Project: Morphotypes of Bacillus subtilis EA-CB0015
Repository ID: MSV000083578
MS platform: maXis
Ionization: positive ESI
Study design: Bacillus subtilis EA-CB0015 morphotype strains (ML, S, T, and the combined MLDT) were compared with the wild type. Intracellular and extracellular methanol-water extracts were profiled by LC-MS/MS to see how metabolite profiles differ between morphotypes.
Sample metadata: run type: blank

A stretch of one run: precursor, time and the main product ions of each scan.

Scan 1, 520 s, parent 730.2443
strong (>30%): 195.0030
medium (5-30%): 537.4843 95.0871 196.0038 176.9888 559.4720 299.0613 126.0831 222.2273 223.0713 184.0692
weak (<5%): 204.0659 233.1151 237.2473 295.1171 361.0186 447.1431 538.4883

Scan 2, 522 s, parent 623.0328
strong (>30%): 540.0057 623.0323 477.9898 558.0173
medium (5-30%): 393.9702 475.9937 415.9712 455.9880 413.9746 331.9525 541.0018 351.9580 289.9433 457.9796 353.9533 329.9576
weak (<5%): 478.9827 125.9923

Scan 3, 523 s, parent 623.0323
strong (>30%): 540.0071 623.0309 477.9890 558.0153
medium (5-30%): 393.9696 455.9872 475.9940 331.9530 413.9785 415.9710 541.0086 351.9625 353.9551 289.9420 457.9843 329.9579 291.9403 395.9639

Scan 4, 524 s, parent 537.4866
strong (>30%): 282.2779
medium (5-30%): 283.2874 281.2920 256.2591 365.1749 309.1092 95.0830 321.1318 189.0917 151.1434 209.0361 254.0524 363.7851 249.0788 453.7927 167.0736 253.0400 169.0482

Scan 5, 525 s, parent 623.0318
strong (>30%): 540.0057 623.0298 477.9887 558.0159
medium (5-30%): 475.9947 393.9703 455.9877 413.9747 541.0056 331.9550 415.9734 351.9572 289.9416 395.9633 457.9833 353.9557 291.9376
weak (<5%): 269.9330

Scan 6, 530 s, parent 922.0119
strong (>30%): 922.0092
medium (5-30%): 190.9018 195.0083 299.1147 284.8187 188.9051 789.9815 97.0773 285.8064 487.3626 292.9735 359.0253 561.0056 427.7530 255.1172 341.1155 677.9736 203.1055

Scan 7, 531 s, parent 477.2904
strong (>30%): 253.0424 309.1040
medium (5-30%): 147.1167 365.1632 310.1066 254.0471 366.1753 177.0123 153.0691 271.0515
weak (<5%): 233.0731 251.0418 161.1367 294.0714 133.0997 218.0462 152.1486 207.1337

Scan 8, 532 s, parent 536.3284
strong (>30%): 309.1033 253.0425 365.1664
medium (5-30%): 366.1704 310.1069 254.0458 271.0500 282.2755 147.1171 421.2272 327.1180
weak (<5%): 499.2731 383.1743 422.2346 367.1703 406.1937 311.1160 252.9738

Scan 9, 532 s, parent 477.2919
strong (>30%): 253.0419 309.1039
medium (5-30%): 365.1686 254.0439 147.1148 310.1062 271.0497
weak (<5%): 195.0266 366.1716 327.1184 148.1223 177.0149 272.0410 270.9992

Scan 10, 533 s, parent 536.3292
strong (>30%): 309.1037 365.1664 253.0429 282.2794
medium (5-30%): 254.0487 366.1713 271.0555 281.2971 310.1099 283.2744 383.1773 421.2157 147.1164 367.1678
weak (<5%): 299.3014 109.1025 381.8034 97.1046

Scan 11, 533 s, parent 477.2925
strong (>30%): 253.0447 309.1012
medium (5-30%): 365.1693 366.1779 181.0831 177.0167 147.1135 310.1068 271.0492 162.9027 254.0427 349.8399 373.2364 155.0196 171.0157 135.1198 313.1938 279.1274

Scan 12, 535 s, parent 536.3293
strong (>30%): 253.0394 282.2794 309.1023 365.1657
medium (5-30%): 310.1046 367.1776 283.2799 281.2949 366.1606 271.0491 177.0116 299.3024 254.0405 95.0854 421.2404 534.3651 327.1137 161.1300

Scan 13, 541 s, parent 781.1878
strong (>30%): 781.1895
medium (5-30%): 357.0670 355.0679 299.0613 356.0699 285.0076 360.0276 359.0276 361.0265 300.0645 223.0658 225.0452 301.0594 358.0625 373.0981 371.0917
weak (<5%): 224.0671 286.0060

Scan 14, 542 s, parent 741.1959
strong (>30%): 299.0596 359.0284 167.0572
medium (5-30%): 239.0950 300.0591 225.0425 344.9732 355.0702 360.0295 415.0326 281.0512 149.0456 285.0111 301.0606 361.0258 240.0965 341.0184 221.0840

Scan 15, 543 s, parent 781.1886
strong (>30%): 781.1873
medium (5-30%): 299.0594 223.0636 359.0287 357.0658 356.0686 300.0646 355.0635 301.0547 225.0423 361.0276 374.0824 363.0274 287.0054
weak (<5%): 181.0608 360.0271 285.0108 284.8149

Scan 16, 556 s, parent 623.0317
strong (>30%): 540.0058 623.0327 477.9869 558.0186
medium (5-30%): 475.9926 455.9848 393.9693 331.9518 415.9750 413.9762 351.9585 541.0137 289.9431 287.9485 457.9837 269.9370 125.9911 333.9490

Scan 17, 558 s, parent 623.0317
strong (>30%): 540.0060 623.0319 477.9889 558.0163 455.9890
medium (5-30%): 475.9931 393.9669 413.9763 331.9538 415.9732 351.9619 289.9433 457.9845 541.0078 495.9992 290.9245 395.9742 478.9873

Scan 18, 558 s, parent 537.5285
strong (>30%): 282.2767
medium (5-30%): 283.2793 318.7920 253.0428 426.7942 309.1096 499.2750 299.3082 365.1664 336.7942 408.7769 281.2917 354.7990 343.8241 381.7867 308.1251 116.9949 240.2343

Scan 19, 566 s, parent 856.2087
strong (>30%): 856.2164
medium (5-30%): 355.0677 357.0726 356.0692 285.0119 301.0594 430.0900 300.0608 359.0216 371.1013 299.0641 287.0077 358.0633 359.0568 373.0916 429.0963 360.0166 224.0610

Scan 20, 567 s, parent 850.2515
strong (>30%): 355.0692 299.0630 359.0293 285.0092 371.1026 357.0639 356.0703
medium (5-30%): 445.1134 429.0881 223.0614 360.0315 372.1027 281.0547 225.0472 95.0885 373.0755 342.0237 300.0669

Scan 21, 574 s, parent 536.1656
strong (>30%): 299.0608 167.0552 300.0627 282.2764
medium (5-30%): 344.9726 359.0266 225.0451 301.0562 149.0450 281.0513 345.9792 415.0341 168.0563 221.0833 283.0403 318.7929 281.2944 381.7966

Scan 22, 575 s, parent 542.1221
strong (>30%): 542.1229
medium (5-30%): 302.0643 299.0572 241.0920 209.0792 377.1553 227.0222 284.2868 142.0788 247.9171 195.0952 248.9794 149.0552 171.0454 98.0747 303.0388 183.1013 283.0490

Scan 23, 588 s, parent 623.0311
strong (>30%): 540.0068 623.0350 477.9890
medium (5-30%): 558.0173 475.9899 393.9705 455.9828 415.9708 413.9772 541.0124 353.9531 351.9599 329.9596 331.9561 478.9841 354.9409 292.9190 395.9636

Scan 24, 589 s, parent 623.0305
strong (>30%): 540.0048 623.0310 477.9890
medium (5-30%): 393.9712 558.0140 475.9946 331.9521 413.9767 541.0093 415.9683 455.9899 351.9599 289.9429 287.9505 478.9855 457.9845 290.9250 349.9654

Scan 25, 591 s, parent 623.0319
strong (>30%): 540.0044 623.0361 477.9909 558.0173 475.9937
medium (5-30%): 393.9664 455.9873 415.9695 413.9776 351.9620 541.0132 331.9536 289.9438 290.9300 373.9671 333.9507 353.9518 204.9775

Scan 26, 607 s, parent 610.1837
strong (>30%): 355.0669 299.0611 285.0103 239.0958 167.0556 356.0706
medium (5-30%): 300.0588 418.9940 225.0409 303.0231 301.0609 149.0463 419.9985 281.0481 286.0062 266.9914 221.0847 209.0773

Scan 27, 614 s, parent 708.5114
strong (>30%): 551.3287 495.2665 607.3891 663.4543 608.3923
medium (5-30%): 496.2683 552.3292 439.2046 664.4606 553.3351 609.3975 665.4543
weak (<5%): 383.1348 497.2765 440.2100 495.1543 498.2767 439.0827

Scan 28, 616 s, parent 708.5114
strong (>30%): 551.3275 495.2645 607.3889 663.4540 552.3303 496.2684
medium (5-30%): 608.3948 439.2015 664.4550 553.3345 609.3932 497.2690 665.4600
weak (<5%): 440.2000 383.1405

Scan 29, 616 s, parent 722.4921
strong (>30%): 685.4357 495.2626 551.3262
medium (5-30%): 607.3925 496.2674 663.4586 552.3361 608.3884 439.2018 686.4380
weak (<5%): 664.4578 553.3372 609.3940

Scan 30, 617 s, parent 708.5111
strong (>30%): 495.2641 551.3279 607.3900 663.4510 496.2694
medium (5-30%): 552.3301 608.3942 439.2005 664.4574 553.3314 609.3976 497.2701
weak (<5%): 440.2000 665.4610 383.1390
